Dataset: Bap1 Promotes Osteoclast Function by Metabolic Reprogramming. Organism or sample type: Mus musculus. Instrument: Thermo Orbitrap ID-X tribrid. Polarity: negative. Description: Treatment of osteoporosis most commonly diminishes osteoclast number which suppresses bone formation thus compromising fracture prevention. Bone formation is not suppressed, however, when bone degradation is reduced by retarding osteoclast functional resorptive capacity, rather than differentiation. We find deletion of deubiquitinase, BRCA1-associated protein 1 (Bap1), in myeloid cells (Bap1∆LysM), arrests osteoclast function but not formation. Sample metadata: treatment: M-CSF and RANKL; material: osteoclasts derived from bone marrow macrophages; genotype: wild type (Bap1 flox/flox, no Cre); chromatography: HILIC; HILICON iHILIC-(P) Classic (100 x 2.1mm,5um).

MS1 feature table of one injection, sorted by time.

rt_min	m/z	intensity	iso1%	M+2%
0.95	378.203	2.3e4	-	-
0.95	169.123	2.3e4	-	-
0.95	141.092	2.2e4	-	-
0.95	346.180	2.1e4	-	-
0.95	183.139	2.0e4	-	-
0.95	155.071	1.9e4	-	-
0.95	199.061	1.6e4	-	-
0.95	203.129	1.2e4	-	-
0.98	392.219	4.1e4	-	-
0.98	571.288	4.1e4	-	-
0.98	145.087	3.5e4	-	-
0.98	185.118	3.5e4	-	-
0.98	263.140	3.2e4	-	-
0.98	169.098	2.8e4	-	-
0.98	227.129	2.6e4	-	-
0.98	470.299	2.3e4	-	-
0.98	404.150	2.1e4	-	-
0.98	245.139	2.0e4	-	-
0.98	217.108	1.8e4	-	-
0.98	175.097	1.8e4	-	-
0.98	484.314	1.6e4	-	-
0.98	257.140	1.4e4	-	-
0.98	510.331	1.2e4	-	-
0.98	526.307	9.1e3	-	-
1.01	385.246	4.0e4	-	-
1.01	424.155	3.8e4	-	-
1.01	320.162	3.8e4	-	-
1.01	358.180	3.7e4	-	-
1.01	261.128	3.5e4	-	-
1.01	482.299	2.7e4	-	-
1.01	429.218	2.3e4	-	-
1.01	93.035	2.2e4	-	-
1.01	403.201	2.1e4	-	-
1.01	213.113	2.0e4	-	-
1.01	399.261	1.9e4	-	-
1.01	104.025	1.7e4	-	-
1.01	415.256	1.6e4	-	-
1.01	617.330	1.6e4	-	-
1.01	201.077	1.3e4	-	-
1.03	658.356	3.9e4	-	-
1.03	435.225	3.3e4	-	-
1.03	173.082	3.3e4	-	-
1.03	740.324	3.2e4	-	-
1.03	682.282	2.5e4	-	-
1.03	344.182	2.4e4	-	-
1.03	199.098	2.3e4	-	-
1.03	415.220	2.2e4	-	-
1.03	229.119	2.2e4	-	-
1.03	476.251	1.9e4	-	-
1.03	215.093	1.9e4	-	-
1.03	156.013	1.7e4	-	-
1.03	259.119	1.4e4	-	-
1.03	113.061	1.4e4	-	-
1.03	742.539	7.7e3	-	-
1.06	722.408	3.9e4	-	-
1.06	143.071	3.9e4	-	-
1.06	326.208	3.8e4	-	-
1.06	159.066	3.7e4	-	-
1.06	673.402	3.7e4	50	-
1.06	380.230	3.5e4	-	-
1.06	329.047	3.5e4	-	-
1.06	400.307	3.4e4	-	-
1.06	607.388	3.3e4	-	-
1.06	421.209	3.3e4	-	-
1.06	169.087	3.1e4	-	-
1.06	423.261	3.1e4	-	-
1.06	196.984	3.1e4	-	-
1.06	431.231	2.7e4	-	-
1.06	710.313	2.6e4	-	-
1.06	431.251	2.4e4	-	-
1.06	591.392	2.4e4	-	-
1.06	585.343	2.2e4	-	-
1.06	223.028	2.2e4	-	-
1.06	461.241	2.1e4	-	-
1.06	445.212	2.1e4	-	-
1.06	336.169	1.9e4	-	-
1.06	498.293	1.9e4	-	-
1.06	417.250	1.8e4	-	-
1.06	494.299	1.7e4	-	-
1.06	262.579	1.3e4	-	-
1.06	585.327	1.3e4	-	-
1.06	161.082	1.3e4	-	-
1.06	116.072	1.2e4	-	-
1.06	415.202	1.1e4	-	-
1.09	214.145	3.9e4	-	-
1.09	375.275	3.6e4	-	-
1.09	336.327	3.5e4	-	-
1.09	361.187	3.5e4	-	-
1.09	219.175	3.4e4	-	-
1.09	459.202	3.3e4	-	-
1.09	442.267	3.2e4	-	-
1.09	556.304	2.6e4	-	-
1.09	123.902	2.5e4	-	-
1.09	247.170	2.4e4	-	-
1.09	239.060	2.3e4	-	-
1.09	312.156	2.1e4	-	-
1.09	211.134	2.0e4	-	-
1.09	193.087	1.9e4	-	-
1.09	894.582	1.7e4	-	-
1.09	171.066	1.6e4	-	-
1.09	133.066	1.3e4	-	-
1.09	127.040	1.3e4	-	-
1.09	483.752	1.2e4	-	-
1.09	206.082	1.2e4	-	-
1.09	394.198	1.2e4	-	-
1.09	96.009	7.0e3	-	-
1.12	818.557	4.0e4	-	-
1.12	846.588	3.7e4	-	-
1.12	261.134	3.6e4	-	-
1.12	350.172	3.6e4	-	-
1.12	484.278	3.3e4	-	-
1.12	870.585	3.3e4	65	-
1.12	279.146	3.3e4	-	-
1.12	417.235	3.3e4	-	-
1.12	185.082	3.3e4	-	-
1.12	413.241	3.1e4	-	-
1.12	357.688	3.0e4	-	-
1.12	243.160	2.5e4	-	-
1.12	506.289	2.3e4	-	-
1.12	866.549	2.1e4	85	-
1.12	226.181	2.1e4	-	-
1.12	555.314	2.0e4	-	-
1.12	163.113	2.0e4	-	-
1.12	854.586	2.0e4	-	-
1.12	794.551	1.8e4	-	-
1.12	273.146	1.7e4	-	-
1.12	171.121	1.6e4	-	-
1.12	377.183	1.5e4	-	-
1.12	157.051	1.4e4	-	-
1.12	401.204	1.4e4	-	-
1.12	526.258	1.0e4	-	-
1.12	492.247	1.0e4	-	-
1.12	816.536	8.2e3	-	-
1.15	197.097	2.3e4	-	-
1.15	366.214	1.9e4	-	-
1.15	149.009	1.8e4	-	-
1.15	178.062	1.5e4	-	-
1.15	462.236	1.0e4	-	-
1.15	472.224	9.1e3	-	-
1.17	399.225	3.9e4	-	-
1.17	428.251	3.7e4	18	-
1.17	117.056	3.4e4	-	-
1.17	159.103	3.3e4	-	-
1.17	153.981	3.3e4	-	-
1.17	375.171	3.3e4	-	-
1.17	440.251	2.4e4	-	-
1.17	466.267	2.2e4	-	-
1.17	334.144	2.0e4	-	-
1.17	138.020	2.0e4	-	-
1.17	423.171	1.8e4	-	-
1.17	237.092	1.6e4	-	-
1.17	545.274	1.5e4	-	-
1.17	446.207	1.4e4	-	-
1.17	227.093	1.3e4	-	-
1.17	488.273	1.3e4	-	-
1.17	99.045	1.3e4	-	-
1.17	203.092	1.2e4	-	-
1.17	82.041	1.0e4	-	-
1.20	414.236	3.7e4	-	-
1.20	369.214	3.7e4	-	-
1.20	383.230	3.6e4	-	-
1.20	444.246	3.4e4	-	-
1.20	395.230	3.1e4	-	-
1.20	215.104	2.5e4	-	-
1.20	131.035	2.4e4	-	-
1.20	175.018	2.4e4	-	-
1.20	99.009	1.6e4	-	-
1.20	332.183	1.2e4	-	-
1.20	425.241	1.1e4	-	-
1.20	173.045	9.6e3	-	-
1.23	464.314	3.5e4	-	-
1.23	151.040	2.8e4	-	-
1.23	498.263	2.8e4	-	-
1.23	763.560	2.3e4	-	-
1.23	159.085	2.3e4	-	-
1.23	476.279	2.1e4	-	-
1.23	286.141	1.5e4	-	-
1.23	290.118	1.4e4	-	-
1.23	247.119	1.3e4	-	-
1.23	136.040	1.2e4	-	-
1.23	120.057	1.2e4	-	-
1.23	189.077	1.1e4	-	-
1.23	136.052	8.9e3	-	-
1.23	110.025	8.3e3	-	-
1.26	146.908	3.1e4	-	-
1.26	304.134	3.0e4	-	-
1.26	74.025	2.8e4	-	-
1.26	69.009	2.5e4	-	-
1.26	346.144	2.4e4	-	-
1.26	169.062	2.2e4	-	-
1.26	133.992	2.1e4	-	-
1.26	143.035	1.9e4	-	-
1.26	245.114	1.8e4	-	-
1.26	177.023	1.8e4	-	-
1.26	382.668	1.8e4	-	-
1.26	336.157	1.7e4	-	-
1.26	109.041	1.7e4	-	-
1.26	632.320	1.6e4	-	-
1.26	298.141	1.5e4	-	-
1.26	450.263	1.5e4	-	-
